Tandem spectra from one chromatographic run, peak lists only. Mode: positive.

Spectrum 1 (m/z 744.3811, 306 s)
peakList <- data.frame(Mz = c(167.0813, 183.1484, 184.1093, 185.0886, 199.1049, 211.1443, 212.1016, 212.1429, 213.1026, 215.1376, 217.0814, 217.1315, 226.1211, 226.1554, 227.1021, 229.1211, 229.1557, 230.1110, 233.1428, 244.1299, 245.1242, 263.1408, 309.1566, 337.2163, 342.1820, 342.2425, 344.1834, 345.1855, 396.2502, 443.2869, 534.2170, 546.2741, 553.3348, 614.8541, 640.3731, 742.4498),
  RelativeIntensity = c(2197, 9999, 1664, 2590, 4553, 5029, 7343, 1824, 2186, 5385, 4047, 4177, 2492, 2130, 4502, 3015, 8412, 3813, 2010, 5566, 5229, 1699, 2031, 1653, 1916, 3310, 8500, 2403, 1741, 2181, 4150, 3579, 3357, 1643, 3776, 2820))

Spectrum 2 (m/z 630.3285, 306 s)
peakList <- data.frame(Mz = c(116.0700, 120.0792, 129.0986, 136.0764, 155.0802, 167.0827, 169.1325, 183.1080, 183.1514, 185.0912, 186.1254, 197.1298, 211.1431, 213.0857, 215.1362, 217.1314, 226.1169, 227.1020, 229.1200, 229.1547, 230.1129, 230.1580, 233.0968, 243.1311, 245.1225, 284.1291, 302.1492, 303.1509, 337.2220, 365.2245, 397.2069, 430.2370, 453.2460, 455.2665, 527.3002, 583.3210),
  RelativeIntensity = c(1182, 1143, 910, 877, 1899, 1174, 981, 976, 1976, 2492, 1745, 1522, 1695, 1831, 1855, 4284, 1322, 1053, 1097, 9999, 1866, 1372, 1399, 844, 2477, 1188, 1306, 855, 1570, 871, 1014, 879, 857, 1000, 1647, 918))

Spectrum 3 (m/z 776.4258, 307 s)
peakList <- data.frame(Mz = c(120.0797, 148.0597, 169.1322, 197.1287, 209.0927, 215.1395, 230.1134, 245.1131, 246.1164, 296.1966, 298.1769, 331.1611, 342.1811, 355.1613, 395.2653, 397.2447, 427.2669, 430.2299, 455.2664, 456.2678, 472.2920, 486.2710, 496.3125, 527.2829, 555.3283, 583.3237, 584.3252, 608.3415, 626.3501, 627.3566, 707.4083, 708.4062, 725.4197, 726.4223),
  RelativeIntensity = c(335, 327, 562, 1120, 422, 318, 1941, 9999, 1249, 1510, 478, 1164, 984, 556, 790, 569, 425, 438, 1280, 462, 629, 496, 484, 402, 543, 3193, 1291, 465, 856, 354, 1081, 540, 1902, 641))

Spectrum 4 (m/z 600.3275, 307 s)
peakList <- data.frame(Mz = c(120.0780, 136.0743, 143.1166, 155.0802, 171.1119, 183.1493, 195.1135, 199.1081, 212.1033, 213.0854, 217.1335, 227.1027, 229.1179, 229.1539, 232.1274, 235.1445, 245.1268, 247.1270, 252.1333, 263.1371, 266.1474, 312.1559, 329.1815, 330.1812, 337.2237, 342.1841, 343.1826, 344.1809, 358.2163, 365.2195, 399.2014, 427.2725, 455.2630, 472.2922, 583.3252, 584.3301),
  RelativeIntensity = c(4030, 5273, 9062, 6357, 8295, 6191, 2580, 6440, 6391, 1911, 8764, 4992, 3103, 2624, 3037, 4409, 8051, 1957, 3647, 2497, 2341, 3125, 8686, 2697, 9999, 7089, 2063, 7455, 2007, 5449, 1929, 2881, 6659, 2712, 8232, 2402))

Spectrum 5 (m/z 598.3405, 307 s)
peakList <- data.frame(Mz = c(120.0797, 136.0732, 143.1164, 155.0802, 171.1124, 183.1480, 195.1122, 199.1071, 212.1011, 213.0857, 217.1343, 227.1008, 229.1177, 229.1518, 232.1308, 235.1443, 245.1253, 247.1261, 252.1360, 263.1397, 266.1483, 312.1597, 329.1826, 337.2237, 342.1805, 343.1880, 344.1820, 358.2070, 365.2182, 399.2045, 427.2667, 455.2634, 472.2944, 555.3314, 583.3229, 584.3278),
  RelativeIntensity = c(2844, 3308, 6684, 4274, 9848, 5458, 3095, 6459, 6952, 1795, 6064, 6572, 2990, 2737, 2683, 2995, 7060, 1808, 3051, 3232, 1839, 1983, 5776, 8417, 4201, 1772, 6186, 2539, 5102, 1983, 2961, 6703, 3723, 2519, 9999, 3530))

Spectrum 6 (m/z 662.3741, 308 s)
peakList <- data.frame(Mz = c(101.0690, 148.0585, 169.1329, 197.1280, 199.1074, 209.0910, 217.1339, 227.1029, 229.1532, 245.1133, 246.1160, 296.1955, 297.1886, 298.1758, 299.1783, 342.1811, 345.7141, 355.1605, 369.2509, 395.2654, 397.2442, 398.2463, 427.2699, 455.2652, 456.2671, 468.3170, 472.2916, 496.3142, 497.3175, 555.3318, 583.3235, 584.3250, 593.3661),
  RelativeIntensity = c(369, 353, 493, 646, 513, 481, 368, 397, 355, 9999, 1052, 709, 508, 1575, 412, 1152, 381, 639, 538, 316, 1999, 358, 561, 1278, 324, 359, 327, 1825, 584, 374, 2171, 812, 520))

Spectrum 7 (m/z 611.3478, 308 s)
peakList <- data.frame(Mz = c(120.0794, 126.0534, 148.0595, 169.1335, 181.0970, 183.1507, 195.1115, 197.1274, 198.1295, 201.1216, 209.0919, 212.1033, 217.1331, 227.1025, 245.1136, 246.1163, 295.1883, 296.1964, 297.2005, 342.1815, 343.1839, 355.1620, 358.2151, 367.2701, 393.2503, 395.2642, 396.2696, 427.2708, 455.2655, 456.2701, 472.2936, 486.2705, 492.3168, 555.3299, 583.3246, 584.3264),
  RelativeIntensity = c(870, 376, 375, 1429, 386, 320, 511, 3205, 341, 471, 648, 552, 812, 343, 9999, 1125, 360, 2854, 516, 1955, 493, 626, 439, 460, 415, 1280, 336, 903, 1633, 424, 531, 428, 856, 456, 2021, 677))

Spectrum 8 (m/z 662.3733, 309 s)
peakList <- data.frame(Mz = c(120.0808, 169.1336, 171.1107, 181.0986, 185.1650, 197.1279, 199.1061, 209.0933, 229.1534, 230.1140, 245.1133, 246.1179, 280.1657, 296.1970, 297.1893, 298.1765, 299.1779, 342.1813, 343.1818, 345.7116, 355.1595, 358.2133, 369.2495, 395.2614, 397.2456, 398.2469, 427.2692, 455.2669, 468.3179, 472.2943, 496.3126, 497.3134, 555.3317, 583.3228, 584.3262, 593.3654),
  RelativeIntensity = c(532, 621, 427, 364, 448, 743, 714, 466, 1005, 530, 9999, 1067, 323, 747, 385, 1824, 361, 1362, 319, 342, 536, 348, 501, 347, 2212, 558, 525, 1296, 355, 541, 1886, 493, 527, 2464, 843, 517))

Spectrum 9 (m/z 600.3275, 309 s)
peakList <- data.frame(Mz = c(120.0792, 136.0740, 143.1174, 155.0795, 169.1328, 183.1505, 197.1301, 199.1060, 211.1449, 212.1030, 213.0839, 217.1331, 226.1222, 227.1032, 229.1538, 230.1143, 232.1296, 235.1434, 240.1694, 245.1165, 252.1349, 263.1365, 312.1588, 329.1814, 330.1767, 337.2231, 338.1285, 338.2240, 342.1828, 344.1845, 365.2192, 441.2460, 455.2590, 484.2925, 512.2825, 583.3255),
  RelativeIntensity = c(2614, 5214, 2805, 3423, 4406, 5019, 3108, 3855, 2220, 6186, 3078, 9330, 2119, 6777, 3527, 1723, 3662, 3545, 1897, 7592, 4033, 6069, 2270, 9999, 2602, 7045, 1787, 2317, 2549, 5258, 6454, 2859, 2057, 1808, 2771, 4643))

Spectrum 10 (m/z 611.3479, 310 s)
peakList <- data.frame(Mz = c(110.0701, 116.0673, 120.0788, 167.0808, 169.1330, 171.1501, 181.0956, 183.1482, 195.1118, 197.1272, 201.1209, 209.0910, 212.1022, 217.1341, 227.1032, 229.1543, 230.1148, 242.1487, 245.1132, 246.1165, 296.1973, 342.1812, 343.1830, 358.2170, 367.2685, 393.2548, 395.2655, 396.2695, 427.2700, 455.2660, 456.2683, 472.2918, 492.3189, 555.3310, 583.3234, 584.3263),
  RelativeIntensity = c(445, 454, 1257, 383, 1836, 542, 394, 693, 697, 3564, 425, 482, 981, 1302, 875, 486, 512, 489, 9999, 1078, 3010, 2324, 759, 740, 578, 396, 1448, 489, 1025, 1689, 417, 726, 781, 572, 2522, 788))

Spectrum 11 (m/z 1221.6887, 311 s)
peakList <- data.frame(Mz = c(195.1070, 229.1565, 245.1116, 285.1348, 296.1956, 326.2102, 342.1847, 344.1768, 389.2069, 395.2725, 428.2074, 441.3119, 443.2222, 455.2581, 472.2859, 527.2900, 583.3208, 584.3354, 609.3420, 653.3817, 680.3914, 682.3872, 736.4492, 781.4617, 827.4409, 828.4290, 829.4282, 849.5192, 926.5112, 927.4818, 977.5878, 978.5688, 1025.5627, 1026.5676, 1218.6752, 1221.6890),
  RelativeIntensity = c(1126, 1099, 787, 787, 1410, 765, 756, 838, 897, 1153, 778, 719, 732, 1648, 975, 778, 2395, 847, 760, 815, 884, 815, 847, 1424, 6923, 3232, 952, 1012, 1053, 1012, 1525, 1172, 1593, 939, 1199, 9999))

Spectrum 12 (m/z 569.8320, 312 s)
peakList <- data.frame(Mz = c(116.0663, 120.0795, 136.0727, 147.0745, 155.0798, 169.1354, 171.1476, 183.1496, 185.1662, 197.1242, 198.1201, 199.1052, 199.1407, 211.1431, 213.1573, 215.1410, 217.1369, 227.1028, 229.1560, 230.1566, 231.1641, 242.1486, 243.1368, 244.1276, 245.1202, 249.1604, 251.1512, 310.2141, 342.1818, 358.1951, 375.2367, 423.2945, 427.2671, 455.2663, 472.2894, 555.3326),
  RelativeIntensity = c(983, 1479, 1296, 3420, 1020, 1686, 1131, 4008, 2339, 2583, 1074, 2856, 1044, 5991, 2863, 1365, 2080, 2944, 6918, 1135, 1047, 1307, 1479, 9999, 7880, 1437, 1354, 2381, 2695, 1169, 1174, 1601, 1411, 4292, 1831, 1284))

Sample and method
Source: Staphylococcus aureus
Mass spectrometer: impact
Time: 0.75 h
Method: positive polarity, MS2
Strain: D592
Medium: CA-MHB
Project: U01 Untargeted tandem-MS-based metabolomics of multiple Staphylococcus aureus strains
